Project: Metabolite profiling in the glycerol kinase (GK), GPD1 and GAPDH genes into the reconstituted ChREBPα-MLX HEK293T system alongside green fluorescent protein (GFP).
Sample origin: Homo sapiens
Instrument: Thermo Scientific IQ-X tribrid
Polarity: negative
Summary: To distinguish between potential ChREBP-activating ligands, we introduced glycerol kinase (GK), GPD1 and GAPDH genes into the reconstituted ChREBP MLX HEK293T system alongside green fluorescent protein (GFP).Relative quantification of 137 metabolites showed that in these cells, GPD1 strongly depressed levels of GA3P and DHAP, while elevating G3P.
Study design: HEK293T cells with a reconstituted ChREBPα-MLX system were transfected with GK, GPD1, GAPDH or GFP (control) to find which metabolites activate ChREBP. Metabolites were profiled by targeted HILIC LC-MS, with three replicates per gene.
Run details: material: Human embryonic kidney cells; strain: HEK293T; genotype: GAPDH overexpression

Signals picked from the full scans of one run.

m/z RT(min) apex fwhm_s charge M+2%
196.001 7.62 1.7e4 9 - -
353.037 7.62 1.5e4 6 - -
83.014 7.62 1.4e4 40 - -
126.019 7.62 1.4e4 15 - -
222.062 7.62 1.4e4 13 - -
267.072 7.65 1.9e5 9 1 -
80.965 7.65 1.6e5 15 - -
184.002 7.65 8.3e4 10 - -
82.030 7.65 7.3e4 10 - -
129.019 7.65 4.9e4 10 - -
100.040 7.65 4.5e4 28 - -
86.025 7.65 4.3e4 26 - -
88.004 7.65 3.5e4 9 - -
305.045 7.65 2.7e4 18 - -
123.045 7.65 2.1e4 16 - -
123.056 7.65 1.6e4 29 - -
107.025 7.65 1.2e4 9 - -
96.009 7.67 1.6e5 9 - -
969.185 7.67 1.5e5 4 1 -
98.967 7.67 1.4e5 4 - -
808.170 7.67 1.3e5 6 - -
168.028 7.67 1.1e5 10 - -
105.001 7.67 8.2e4 6 - -
167.044 7.67 7.3e4 10 - -
847.110 7.67 4.8e4 4 - -
191.056 7.67 4.3e4 7 - -
96.977 7.67 3.5e4 9 - -
687.106 7.67 3.5e4 4 - -
172.025 7.67 3.4e4 6 - -
73.567 7.67 3.3e4 4 - -
93.035 7.67 3.0e4 28 - -
84.009 7.67 2.7e4 9 - -
209.012 7.67 2.7e4 4 - -
831.136 7.67 2.4e4 4 - -
110.036 7.67 2.2e4 9 - -
434.123 7.67 2.2e4 9 - -
855.142 7.67 2.2e4 4 - -
139.051 7.67 1.3e4 4 - -
293.043 7.67 1.3e4 9 - -
300.120 7.67 1.3e4 4 - -
159.030 7.69 2.1e4 9 - -
247.039 7.69 1.9e4 7 - -
132.030 7.72 4.3e4 10 - -
73.567 7.72 4.2e4 9 - -
698.078 7.72 2.8e4 11 - -
291.083 7.72 1.1e4 15 - -
578.009 7.74 2.4e4 8 - -
558.064 7.74 1.5e4 12 - -
562.035 7.74 1.4e4 8 - -
715.102 7.77 1.6e4 6 - -
471.105 7.77 1.5e4 6 - -
837.149 7.80 1.6e5 8 1 -
175.038 7.80 9.3e4 5 - -
248.973 7.80 5.8e4 27 - -
795.139 7.80 5.3e4 6 - -
969.184 7.80 5.0e4 8 - -
211.997 7.80 4.6e4 9 - -
174.024 7.80 4.3e4 9 - -
371.071 7.80 3.5e4 6 - -
193.018 7.80 2.4e4 9 - -
448.168 7.80 2.2e4 8 - -
875.105 7.80 2.2e4 5 - -
149.035 7.80 2.0e4 12 - -
412.031 7.80 1.4e4 6 - -
89.026 7.85 1.4e5 7 - -
89.027 7.85 9.2e4 9 - -
100.986 7.85 8.7e4 6 - -
196.023 7.85 8.4e4 9 - -
154.012 7.85 6.3e4 6 - -
328.058 7.85 5.4e4 7 - -
215.033 7.85 5.3e4 12 - -
132.868 7.85 5.2e4 6 - -
134.865 7.85 3.4e4 6 - -
329.060 7.85 3.2e4 4 - -
94.984 7.85 1.5e4 11 - -
131.035 7.87 1.8e5 6 - -
468.129 7.87 1.4e5 7 1 -
175.038 7.87 1.2e5 6 - -
71.014 7.87 1.1e5 9 - -
116.960 7.87 1.0e5 10 - -
308.099 7.87 9.2e4 7 - -
96.993 7.87 6.6e4 9 - -
111.009 7.87 6.4e4 7 - -
72.009 7.87 5.6e4 6 - -
84.045 7.87 5.3e4 7 - -
87.045 7.87 4.9e4 6 - -
75.009 7.87 4.6e4 9 - -
103.040 7.87 4.4e4 6 - -
86.025 7.87 4.2e4 10 - -
89.021 7.87 3.9e4 12 - -
85.029 7.87 3.7e4 9 - -
70.030 7.87 3.7e4 7 - -
580.122 7.87 3.6e4 6 - -
213.017 7.87 3.0e4 7 - -
169.986 7.87 2.6e4 7 - -
173.434 7.87 2.6e4 9 - -
174.650 7.87 2.5e4 9 - -
140.996 7.87 2.4e4 15 - -
273.966 7.87 2.3e4 6 - -
84.009 7.87 2.2e4 9 - -
